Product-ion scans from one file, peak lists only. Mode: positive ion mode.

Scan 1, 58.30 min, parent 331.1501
(331.150, 1.00)
